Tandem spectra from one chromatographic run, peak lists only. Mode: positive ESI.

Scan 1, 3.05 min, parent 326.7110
       m/e        int
   70.0725        597
   71.0758         33
   72.0879        261
   84.0511         95
   86.1032        346
   87.1061         21
   98.0664         28
  100.0820         13
  101.0772         31
  115.0931         52
  126.0618         17
  130.0560        518
  131.0592         28
  147.0825        820
  148.0854         47
  169.1395        695
  170.1427         69
  183.1553        114
  185.1707        599
  186.1742         63
  191.1537         30
  197.1343        200
  198.1326         43
  199.1134         14
  211.1500        131
  213.1655        310
  214.1689         33
  226.1239         20
  227.1087        300
  228.1115         36
  244.1349        999
  245.1382        107
  282.2240         48
  292.2074         17
  310.2185         81
  311.2213         15

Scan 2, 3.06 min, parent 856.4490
       m/e        int
  155.0872         43
  186.1294         84
  213.1649         19
  214.1243         57
  229.1599         24
  244.1350         20
  247.1343         26
  256.1355         39
  284.1296        461
  285.1326         66
  300.1609         22
  311.1772         20
  369.2192        152
  370.2215         33
  383.1979         18
  397.2140        469
  398.2168        107
  399.2240         23
  468.2878         58
  469.2904         16
  496.2826        254
  497.2420         68
  497.2848         65
  498.2419         20
  582.3295         24
  593.3006         19
  610.3260        128
  611.3275         47
  625.3252         43
  642.3521         38
  643.3363        999
  644.3391        366
  645.3418         72
  709.3944         85
  710.3970         38
  856.4491        286

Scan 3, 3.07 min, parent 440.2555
       m/e        int
   70.0727        280
   84.0501        142
   84.0871        175
   86.1031        190
  102.0617         84
  110.0777        123
  115.0925        108
  119.0559         72
  120.0863        145
  129.1081        675
  130.0558        200
  136.0818        445
  147.0824        452
  147.1181         65
  148.0664        128
  167.0883        108
  169.1395        369
  181.1024         58
  183.1556         67
  197.1361        154
  198.1291        115
  215.1468         73
  217.1370         97
  226.1241        302
  227.1101        153
  244.1350        999
  244.1731         65
  245.1371        186
  254.1560         63
  256.1700        128
  275.1427         58
  292.1711        136
  294.1846         85
  326.1740         59
  353.2248         62
  391.2393        236

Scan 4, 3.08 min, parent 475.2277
       m/e        int
   70.0723        116
   86.1026         10
  104.0590         37
  126.0605         16
  132.1080         11
  153.0715         44
  154.0552         16
  159.0649         32
  171.0822        277
  172.0854         27
  183.1551         62
  219.0857        212
  220.0891         22
  229.0703         10
  229.1604        999
  230.1634        144
  231.1661         11
  247.0809         23

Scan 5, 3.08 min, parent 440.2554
       m/e        int
   70.0723        496
   72.0876        156
   84.0516        152
   84.0867        174
   86.1035        273
  102.0616        136
  110.0780        167
  115.0926        220
  120.0865        268
  129.1085        999
  130.0562        221
  130.0927        110
  136.0815        928
  143.1241        121
  147.0825        405
  147.1190        177
  148.0664        269
  169.1402        429
  181.1044        161
  183.1547        143
  197.1343        227
  198.1302        167
  199.1130        227
  201.1288        116
  215.1436        131
  217.1392        350
  226.1242        413
  227.1090        380
  244.1351        997
  245.1366        235
  256.1696        207
  292.1722        290
  294.1861        197
  326.1769        143
  358.7092        118
  391.2383        434

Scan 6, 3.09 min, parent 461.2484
       m/e        int
   70.0725        117
   86.1032         13
  101.0775         41
  104.0595         31
  110.0777         25
  112.0812         11
  113.0768         17
  120.0866         13
  129.1078         11
  157.1032        405
  158.1063         36
  160.0851         11
  183.1553         49
  205.1064        223
  206.1093         27
  211.1492         12
  217.1396         11
  223.1614         18
  229.1606        999
  230.1635        140
  231.1670         11
  233.1019         24
  251.1580         12

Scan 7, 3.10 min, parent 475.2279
       m/e        int
   70.0725        144
   86.1032         10
  104.0591         40
  126.0610         17
  153.0720         50
  154.0560         16
  159.0648         35
  171.0824        313
  172.0853         32
  183.1551         59
  219.0856        220
  220.0884         25
  229.0703         11
  229.1605        999
  230.1636        140
  231.1657         11
  247.0807         24

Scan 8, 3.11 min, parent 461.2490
       m/e        int
   70.0726        144
   74.0672         15
   84.0514         10
   86.1031         16
  101.0772         48
  104.0592         37
  110.0774         52
  112.0819         15
  113.0774         20
  120.0869         14
  157.1032        414
  158.1060         40
  160.0852         12
  161.0809         14
  178.1394         21
  183.1549         58
  201.1290         13
  205.1065        229
  206.1095         27
  211.1504         17
  215.1440         11
  217.1396         14
  223.1612         58
  229.1606        999
  230.1635        136
  231.1656         11
  233.1012         24
  251.1561         31
  360.2026         10

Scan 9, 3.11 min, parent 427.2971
       m/e        int
   70.0725        121
   72.0881         42
   86.1032         87
  155.0880         15
  169.1393         44
  183.1541         16
  185.1708        143
  186.1736         14
  211.1502         13
  213.1653         27
  215.1447        999
  216.1481        122
  229.1603         18
  284.1300         14
  328.2285         17

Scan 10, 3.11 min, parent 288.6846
       m/e        int
   70.0725        158
   83.0673         30
   86.1030         66
   93.0513         30
   95.0667         47
  107.0670         11
  110.0775        999
  111.0804         62
  116.0767        231
  123.0617         11
  138.0722         48
  155.0987         23
  178.1399        425
  179.1425         51
  181.1144         28
  183.1550         17
  206.1345         50
  223.1613        432
  224.1642         53
  233.1453         12
  234.1303         18
  251.1561        172
  252.1584         23

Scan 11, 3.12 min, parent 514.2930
       m/e        int
   70.0724         80
   72.0881         36
   86.1033         14
  110.0774         12
  129.1085         13
  159.0824        135
  169.1395         13
  183.1551         47
  187.0772        120
  188.0801         13
  197.1346         14
  211.1489         11
  229.1605        999
  230.1633        141
  231.1668         14
  241.1238         14
  244.1358         11
  258.1499         13
  284.1289         10
  286.1462         18
  328.2307         16

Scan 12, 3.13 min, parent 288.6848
       m/e        int
   70.0726        147
   83.0674         27
   86.1032         57
   93.0512         25
   95.0668         42
  107.0664         13
  110.0776        999
  111.0804         60
  116.0768        217
  117.0802         12
  138.0723         44
  155.0990         24
  178.1399        420
  179.1433         45
  181.1142         27
  183.1547         17
  206.1343         44
  223.1612        446
  224.1641         54
  233.1458         12
  234.1311         15
  251.1562        170
  252.1592         20

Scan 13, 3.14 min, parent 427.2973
       m/e        int
   70.0726        128
   72.0881         58
   84.0877         12
   86.1034        134
  102.0612         12
  110.0784         42
  116.0770         35
  120.0874         15
  129.1085         35
  136.0815         11
  155.0874         38
  156.0841         14
  167.0878         23
  169.1041         13
  169.1396         62
  171.1556         67
  173.1349         14
  183.1553         52
  185.1712        143
  186.1292         16
  186.1749         21
  197.1337         23
  199.1493         51
  201.1303         15
  211.1503         29
  213.1646         28
  215.1450        999
  216.1483        124
  217.1412         19
  223.1617         18
  226.1250         16
  226.1587         13
  229.1613         28
  284.1299         38
  328.2296         20
  397.2162         12

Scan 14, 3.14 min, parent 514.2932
       m/e        int
   70.0727         78
   72.0881         28
  110.0775         15
  129.1085         13
  159.0826        121
  160.0857         10
  183.1554         47
  187.0773        125
  188.0797         13
  197.1343         12
  211.1503         12
  226.1236         12
  229.1605        999
  230.1638        147
  231.1658         13
  241.1234         15
  284.1310         13
  286.1449         17
  328.2288         17

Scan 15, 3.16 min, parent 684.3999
       m/e        int
   70.0727         28
   86.1032         76
  133.0669         33
  185.1712         42
  197.1342         16
  213.0929         65
  213.1658         21
  215.1450        146
  216.1478         16
  230.1195        999
  231.1223        120
  232.1244         12
  243.1399        851
  244.1429        117
  245.1441         12
  328.2295         26
  329.1882         83
  330.1908         14
  340.1929         15
  342.2085         30
  356.2244        499
  357.2274        107
  358.2293         13
  427.2980         64
  428.3008         17
  453.2767         10
  455.2931        135
  456.2966         38
  684.4010         44

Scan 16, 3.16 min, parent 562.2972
       m/e        int
   70.0725         55
  104.0592        114
  130.0923         54
  141.0723         28
  157.1031         24
  175.1138        113
  176.1173         11
  183.1551         23
  185.0981        214
  186.1014         21
  201.1116         17
  203.1087        130
  204.1119         13
  229.1103         23
  229.1607        999
  230.1637        137
  231.1660         11
  314.1231         11
  316.1390         51
  360.2013         85
  361.2046         17

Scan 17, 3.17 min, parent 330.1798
       m/e        int
   70.0725        999
   71.0754         51
   72.0880        269
   84.0515        123
   86.1033         67
  102.0618         76
  110.0777        183
  116.0764         72
  120.0871        520
  121.0921         60
  130.0706        203
  141.1086        284
  143.1238        419
  146.1019         60
  148.0663        128
  154.0917         32
  166.0667         33
  169.1030        224
  169.1402         67
  171.1191        294
  172.1225         35
  174.1342         56
  179.0524         46
  194.1299         32
  197.1120         45
  197.1306         37
  216.1284         53
  217.1395        638
  218.1438         94
  225.1046        158
  227.1087        109
  245.1204        544
  246.1239         61
  268.1721         91
  298.1250         39
  298.1607         41

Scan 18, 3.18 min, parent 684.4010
       m/e        int
   70.0725         30
   86.1033         89
  133.0670         34
  185.1712         45
  197.1348         17
  213.0931         68
  213.1659         21
  215.1453        163
  216.1480         18
  230.1198        999
  231.1226        117
  232.1244         11
  243.1402        876
  244.1433        118
  245.1451         12
  328.2297         25
  329.1883         81
  330.1912         15
  340.1934         17
  342.2091         29
  356.2249        485
  357.2278        103
  358.2299         12
  427.2987         61
  428.3020         14
  455.2937        127
  456.2968         37
  684.4018         45

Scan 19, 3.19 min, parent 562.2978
       m/e        int
   70.0729         70
   86.1033         27
  104.0594        111
  110.0778         13
  129.1090         14
  130.0930         48
  141.0724         26
  157.1040         31
  159.0833         12
  169.1395         30
  175.1138        106
  183.1550         45
  185.0984        207
  185.1703         19
  186.1006         20
  197.1347         22
  201.1127         18
  203.1086        131
  204.1131         13
  211.1496         19
  215.1443         13
  217.1341         20
  226.1243         31
  229.1147         22
  229.1608        999
  230.1637        126
  231.1665         12
  244.1350         27
  244.1702         15
  245.1218         33
  286.1810         12
  316.1396         49
  339.2083         14
  355.7213         12
  360.2028         66
  361.2036         15

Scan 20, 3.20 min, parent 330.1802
       m/e        int
   70.0727        999
   71.0759         64
   72.0881        335
   84.0509        133
   86.1022         53
  102.0616        106
  110.0776         51
  116.0776         49
  120.0869        624
  130.0575        137
  141.1086        356
  142.1120         29
  143.1245        455
  144.1274         40
  146.1027         39
  148.0673         89
  154.0939         42
  169.1035        308
  169.1394         98
  171.1196        390
  172.1209         34
  174.1351         43
  197.1346         45
  216.1294         37
  217.1403        804
  218.1434        107
  225.1046         70
  227.1095        135
  229.1621         32
  245.1203        604
  245.1718         31
  246.1237         69
  268.1719        124
  273.1667         32
  288.1757         40
  316.1726         35

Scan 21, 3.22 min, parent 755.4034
       m/e        int
   70.0728         37
   86.1037         64
  167.0882         54
  169.1400         36
  184.1147        116
  195.0828         39
  201.1301         79
  203.0734         40
  211.1508         32
  212.1095        672
  213.1124         76
  229.1613        939
  230.1644        126
  244.1358        417
  245.1343         57
  309.1563         61
  314.2136         51
  316.1574        104
  325.1938         33
  326.1782         39
  343.2047         97
  411.2671         52
  413.2105         75
  423.2323         61
  440.2581        999
  441.2612        249
  442.2632         39
  482.2320         39
  510.2287         40
  510.3375         46
  527.2549        116
  528.2566         35
  553.3427         60
  738.3787         48
  753.4613         45
  755.4048        147

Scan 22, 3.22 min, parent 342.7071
       m/e        int
   70.0732        471
   72.0883        141
   84.0506        124
   84.0861         95
   86.1034        923
  102.0607         92
  110.0778        679
  111.0812         65
  116.0770        162
  129.0725         83
  129.1084        106
  130.0715        352
  132.0527        123
  132.1088         62
  133.0672        107
  134.0650         87
  166.0685        135
  167.1001         77
  183.1551        259
  185.1722        191
  195.0941         69
  197.1326        178
  211.1527        111
  213.0942        176
  215.1456        999
  216.1487         95
  221.1577         67
  223.1598         91
  227.1199         63
  229.1600        127
  230.1201        176
  239.1188         73
  243.1412        799
  244.1446        118
  251.1564         62
  253.0997         85

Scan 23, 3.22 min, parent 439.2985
       m/e        int
   70.0728        173
   71.0771         16
   84.0515         22
   84.0876         28
   86.1030        117
   98.0671         82
  110.0781         56
  116.0770         23
  120.0877         36
  126.0614         76
  129.1089         58
  130.0566         17
  136.0818         49
  147.0828         17
  147.1198         25
  167.0887         25
  167.1249         27
  169.1397         34
  183.1549        233
  184.1575         26
  195.1201         34
  211.1505        170
  212.1519         20
  215.1448         20
  217.1401         35
  226.1250         32
  226.1609         22
  229.1612        999
  230.1644        131
  244.1364         19
  244.1705         25
  260.2055         17
  263.1433         19
  326.2148        705
  327.2170        134
  439.2998         22

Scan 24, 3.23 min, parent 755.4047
       m/e        int
   70.0729         45
   86.1037         75
  167.0883         57
  184.1150        126
  195.0834         45
  201.1301         37
  203.0731         45
  212.1099        711
  213.1127         79
  229.1617        999
  230.1648        135
  244.1363        182
  245.1346         23
  264.1411         23
  300.1268         27
  309.1562         68
  316.1579        106
  325.1945         37
  326.1801         45
  343.2051        102
  354.1740         29
  377.2264         24
  397.1435         28
  411.2690         23
  413.2112         78
  423.2325         64
  440.2592        913
  441.2618        230
  442.2639         31
  482.2333         41
  510.2294         39
  527.2553        113
  528.2571         36
  553.3435         47
  738.3802         41
  755.4056        141

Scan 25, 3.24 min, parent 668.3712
       m/e        int
   70.0729         48
  167.0885         60
  183.1562         18
  184.1150        119
  185.1176         13
  195.0837         57
  201.1306        103
  202.1338         12
  212.1100        588
  213.1132         66
  229.1619        999
  230.1647        139
  231.1666         13
  244.1365         16
  245.1208         34
  264.1419         27
  267.1404         14
  292.1368         23
  309.1547         67
  310.1561         14
  325.1950         14
  326.1792         71
  327.1789         18
  343.2053         90
  344.2083         19
  377.2260         22
  395.1997         15
  422.2486         13
  423.2321         59
  424.2371         15
  440.2591        568
  441.2623        148
  442.2641         21
  538.2628         13
  651.3458         24
  668.3735         23

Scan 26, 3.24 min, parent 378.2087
       m/e        int
   70.0729        890
   86.1035        900
  110.0785        157
  115.0564        210
  115.0938        114
  116.0775        110
  120.0889         90
  125.0774        199
  129.1084        111
  130.0716        286
  131.0877        118
  139.0933        120
  141.1087         97
  147.0835        131
  157.0679        570
  158.0675        101
  167.0884        886
  173.1354        401
  175.0781        397
  183.1560        246
  184.1146        454
  195.0842        274
  201.1301        465
  203.0732        420
  211.1505        107
  212.1100        858
  214.1369        100
  229.1620        999
  230.1653        125
  239.1471        190
  244.1357        114
  270.1520        103
  300.1256        129
  308.1679        100
  309.1532        410
  316.1580        119

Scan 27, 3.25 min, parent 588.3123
       m/e        int
   70.0729        142
   86.1030         21
  116.0774         20
  120.0874         83
  166.0932        320
  167.0963         41
  169.1405        850
  170.1438         95
  181.1041        161
  183.1560         70
  197.1354        681
  198.1382         92
  199.1144         46
  201.1309         21
  209.0992        231
  210.1023         31
  211.1511         65
  217.1398         22
  227.1095         39
  229.1250         43
  229.1609         31
  235.1610         30
  244.1367         30
  263.1468        999
  264.1496        175
  298.1832         42
  308.1686         28
  326.1787        596
  327.1813        104
  374.1794         96
  375.1824         25
  392.1894        100
  393.1936         19
  423.2326         31
  473.2963         23
  588.3131        230

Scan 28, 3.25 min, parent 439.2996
       m/e        int
   70.0729        242
   84.0879         60
   86.1038        123
   98.0664         74
  102.0615         35
  104.0599         38
  110.0786         56
  120.0879         55
  126.0612         81
  129.1084        177
  136.0821         41
  142.1293         42
  147.1189         43
  167.0886         90
  169.1393         34
  178.0568         34
  181.1051         32
  183.1562        219
  185.0996         46
  195.0829         45
  195.1185         38
  196.0676         61
  197.1340         31
  211.1508        181
  215.1462         31
  217.1407        107
  226.1623         86
  229.1617        999
  230.1657        112
  233.1033         43
  244.1376         32
  244.1719         95
  260.2053         42
  326.2151        706
  327.2176        127
  357.2587         52

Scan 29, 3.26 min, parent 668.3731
       m/e        int
   70.0731         58
  125.0781         13
  167.0888         69
  183.1565         18
  184.1154        125
  185.1179         13
  195.0839         59
  201.1308        107
  202.1338         12
  212.1105        570
  213.1130         66
  229.1624        999
  230.1653        137
  231.1680         12
  264.1422         31
  267.1420         16
  292.1371         21
  309.1556         76
  310.1568         14
  325.1950         15
  326.1797         78
  327.1801         19
  343.2062         96
  344.2083         17
  377.2270         23
  395.2016         13
  422.2486         12
  423.2330         56
  424.2360         14
  440.2600        527
  441.2630        136
  442.2654         18
  538.2637         12
  651.3461         22
  668.3745         22

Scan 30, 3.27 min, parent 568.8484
       m/e        int
   70.0730        100
   72.0886         16
   84.0881         19
   86.1038         30
  115.0936         35
  129.1094         88
  133.0677         76
  183.1566         20
  197.1358         23
  198.1310         62
  200.1828         14
  213.0945        154
  214.0972         16
  226.1260        311
  227.1288         40
  228.1781         21
  230.1210        999
  231.1238        118
  242.1579         17
  243.1440         43
  311.2156         20
  325.1955         14
  329.1906         24
  339.2111        190
  340.2134         41
  356.2295         25
  371.2011         29
  440.2598         45
  451.2284         21
  453.2901         24
  468.2549        332
  469.2578         88
  470.2598         15
  553.3448         38
  566.3767         21
  567.3242         27

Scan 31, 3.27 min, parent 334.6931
       m/e        int
   70.0731        346
   86.1039        298
   88.0460         61
   96.0877         44
   98.0308         35
  113.1150         33
  115.0935         30
  120.0876         35
  125.0779        179
  139.0940         52
  141.1092        240
  142.0946         31
  150.0617         43
  153.0731         32
  156.1092        473
  157.1123         37
  166.0935         65
  167.0885        465
  168.0903         36
  183.1215         55
  183.1563         89
  184.1150        269
  195.0843        181
  201.1309        999
  202.1335         74
  212.1104        374
  213.1125         37
  229.1244         51
  229.1624        372
  230.1646         41
  239.1470        125
  263.1489         53
  264.1410         46
  267.1424         58
  309.1531        177
  326.1790         38

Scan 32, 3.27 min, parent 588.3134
       m/e        int
   70.0730        177
   86.1038         59
  110.0783         85
  120.0881        103
  166.0936        296
  167.0961         41
  169.1408        923
  170.1439         99
  181.1040        173
  183.1562        112
  197.1361        709
  198.1384         99
  199.1160         74
  201.1317         54
  209.0991        245
  211.1519         89
  215.1470         48
  217.1400         53
  226.1262         54
  227.1106         79
  229.1259         58
  229.1624         68
  230.1223         42
  235.1621         49
  244.1367         49
  263.1477        999
  264.1511        176
  298.1848         42
  308.1690         42
  326.1795        521
  327.1826        113
  344.1910         51
  351.2099         65
  374.1802        103
  392.1900         87
  588.3136        198

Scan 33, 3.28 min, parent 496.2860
       m/e        int
   70.0730        360
   86.1036         64
  110.0782         39
  115.0936         30
  120.0881         35
  127.0930         29
  129.1093         37
  136.0832         28
  141.0719         28
  143.1250         29
  155.0885         52
  169.0688         76
  171.1200         31
  183.0832        182
  183.1563        902
  184.1596        125
  201.1309         33
  211.1507         85
  215.1464         94
  217.1403         37
  226.1269         29
  229.1619         35
  231.1766         36
  238.1266        142
  239.1292         28
  240.1766         28
  244.1379         23
  244.1724         31
  266.1212        963
  267.1245        158
  328.2299         63
  351.2112        999
  352.2144        214
  353.2156         25
  379.2059         98
  380.2068         24

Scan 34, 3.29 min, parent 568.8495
       m/e        int
   70.0732        114
   72.0890         17
   84.0885         22
   86.1041         35
  115.0939         36
  129.1096         91
  133.0680         80
  183.1567         24
  197.1365         24
  198.1317         72
  200.1837         18
  213.0948        165
  214.0980         18
  226.1266        346
  227.1293         43
  228.1788         23
  230.1216        999
  231.1244        120
  242.1581         21
  243.1441         44
  311.2166         20
  325.1952         15
  329.1913         24
  339.2118        206
  340.2143         43
  356.2302         26
  371.2023         31
  440.2609         48
  451.2293         25
  453.2918         23
  468.2560        348
  469.2591         89
  470.2619         18
  553.3467         40
  566.3777         22
  567.3262         28

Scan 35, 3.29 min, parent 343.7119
       m/e        int
   70.0732        546
   71.0763         26
   86.1035         33
  110.0772         36
  112.0943        350
  113.0780         54
  113.0957         27
  115.0944         30
  120.0876        104
  127.0938        176
  139.1019         31
  140.0899         57
  142.1054         50
  152.0890         43
  154.1054        109
  155.0891        232
  156.0871         43
  157.1157        128
  164.0895         31
  169.1160        482
  170.1185         48
  172.1171         30
  183.1575         31
  186.1427        351
  187.1462         29
  197.1113        302
  198.1133         35
  214.1378        999
  215.1404         97
  217.1417        141
  225.1067         40
  229.1629        288
  274.1636         42
  294.1645         41
  310.2083         58
  311.1929        128

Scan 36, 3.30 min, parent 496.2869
       m/e        int
   70.0731        316
   72.0889         18
   86.1040         36
  110.0781         31
  115.0950         28
  120.0888         19
  127.0940         23
  141.0732         19
  143.1253         33
  155.0891         43
  169.0684         81
  169.1417         17
  171.1193         32
  183.0838        170
  183.1570        914
  184.0860         21
  184.1594        119
  201.1311         17
  211.1520         95
  215.1471        110
  229.1617         21
  231.1795         32
  238.1268        152
  239.1301         25
  240.1795         34
  244.1387         17
  266.1220        999
  267.1258        164
  283.1484         24
  328.2323         59
  351.2121        952
  352.2146        205
  353.2179         34
  379.2073         82
  380.2101         19
  450.2802         18

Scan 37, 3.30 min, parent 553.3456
       m/e        int
   70.0732         46
   86.1041         45
   98.0672         11
  110.0789         25
  126.0619         32
  141.1097         26
  155.1255         45
  167.1255         14
  183.1203         33
  183.1562         17
  186.1314         24
  195.1206         33
  200.1473        261
  201.1497         36
  211.1516         19
  212.1110         27
  228.1425         75
  229.1626        734
  230.1658         96
  245.1229         19
  269.1688         14
  284.1327         14
  325.1964         36
  326.2165        999
  327.2196        196
  328.2218         21

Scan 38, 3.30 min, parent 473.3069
       m/e        int
   70.0733        102
   84.0530         41
   84.0890         34
   86.1039        599
   87.1071         51
  102.0626         92
  110.0780         40
  116.0780         38
  118.0930         60
  120.0879         41
  129.1104         50
  130.0589         23
  147.0823         22
  154.1678         31
  155.0890         27
  170.1251         23
  171.0842        129
  183.1570        114
  185.1732         39
  197.1363        119
  198.1364         27
  211.1530         35
  215.1470        999
  216.1510        132
  217.1440         42
  219.0879        107
  225.1337         25
  226.1294         23
  229.1630        469
  230.1668         35
  231.1791        276
  232.1825         50
  243.1422        718
  244.1438        119
  245.1411         22
  356.2304         29

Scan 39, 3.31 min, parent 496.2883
       m/e        int
   70.0734        340
   71.0768         23
   86.1044         33
  110.0790         28
  114.0996         17
  115.0948         32
  118.0940         15
  127.0948         22
  129.1100         18
  141.0747         25
  143.1260         18
  155.0896         54
  169.0688         79
  183.0849        192
  183.1573        950
  184.1603        124
  185.1700         13
  211.1523         82
  212.1565         16
  215.1471         47
  226.1267         16
  229.1629         20
  231.1777         25
  238.1274        153
  239.1298         18
  240.1798         31
  266.1229        999
  267.1258        164
  268.1274         18
  283.1497         25
  328.2335         61
  351.2127        931
  352.2157        209
  353.2190         23
  379.2078         93
  380.2114         20

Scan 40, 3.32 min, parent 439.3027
       m/e        int
   70.0734        172
   71.0763         11
   86.1043        130
   98.0680         32
  110.0801         12
  116.0783        188
  117.0821         14
  126.0627         48
  155.1623         13
  183.1575        999
  184.1606        129
  185.1715         26
  211.1525        876
  212.1557        125
  213.1653         20
  229.1631        326
  230.1661         50
  255.1806         15
  324.2381        107
  325.2393         22
  326.2174        136
  327.2213         25
  439.3033         68

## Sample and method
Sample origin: Staphylococcus aureus
Acquired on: maXis
Preparation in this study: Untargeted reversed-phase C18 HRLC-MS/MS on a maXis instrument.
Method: RP-C18 untargeted LC-MS/MS, maXis
Medium: RPMI
Title: UCSD U01 iARM Set01 COM01 RPMI Metabolomics Untargeted RP-C18
MassIVE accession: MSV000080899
